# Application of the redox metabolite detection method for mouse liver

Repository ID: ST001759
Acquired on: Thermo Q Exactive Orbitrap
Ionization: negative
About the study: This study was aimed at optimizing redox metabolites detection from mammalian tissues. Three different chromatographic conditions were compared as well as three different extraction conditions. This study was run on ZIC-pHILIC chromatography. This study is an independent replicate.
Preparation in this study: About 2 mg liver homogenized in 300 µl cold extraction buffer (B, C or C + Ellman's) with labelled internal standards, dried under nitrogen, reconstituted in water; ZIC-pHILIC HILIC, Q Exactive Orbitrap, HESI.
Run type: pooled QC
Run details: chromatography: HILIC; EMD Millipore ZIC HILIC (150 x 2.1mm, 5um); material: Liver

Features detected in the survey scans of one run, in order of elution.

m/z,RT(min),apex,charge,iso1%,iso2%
163.077,5.27,2.1e4,-,-,-
191.129,5.27,1.8e4,-,-,-
235.954,5.27,1.7e4,-,-,-
134.047,5.29,3.7e4,-,-,-
241.020,5.29,2.5e4,-,-,-
250.153,5.29,2.1e4,-,-,-
166.015,5.29,1.7e4,-,-,-
288.986,5.29,1.7e4,-,-,-
72.970,5.29,1.6e4,-,-,-
115.021,5.29,1.6e4,-,-,-
221.012,5.32,6.5e4,-,-,-
159.103,5.32,2.5e4,-,-,-
77.970,5.32,2.5e4,-,-,-
206.163,5.32,2.2e4,-,-,-
96.970,5.32,2.0e4,-,-,-
167.058,5.32,1.7e4,-,-,-
250.145,5.34,6.1e4,-,-,-
150.002,5.34,4.8e4,-,-,-
165.997,5.34,4.0e4,-,-,-
188.093,5.34,2.3e4,-,-,-
109.030,5.34,2.3e4,-,-,-
386.973,5.34,2.3e4,-,-,-
167.005,5.34,2.2e4,-,-,-
259.955,5.34,1.8e4,-,-,-
145.087,5.34,1.6e4,-,-,-
199.098,5.37,4.2e4,-,-,-
125.900,5.37,3.0e4,-,-,-
194.046,5.37,2.8e4,-,-,-
192.103,5.37,2.6e4,-,-,-
262.907,5.37,2.6e4,-,-,-
213.150,5.37,2.6e4,-,-,-
286.920,5.37,1.8e4,-,-,-
230.010,5.39,5.3e4,-,-,-
170.997,5.39,2.1e4,-,-,-
113.097,5.39,1.9e4,-,-,-
140.035,5.39,1.9e4,-,-,-
254.698,5.39,1.8e4,-,-,-
119.050,5.39,1.7e4,-,-,-
114.936,5.42,5.7e4,-,-,-
320.896,5.42,5.3e4,-,-,-
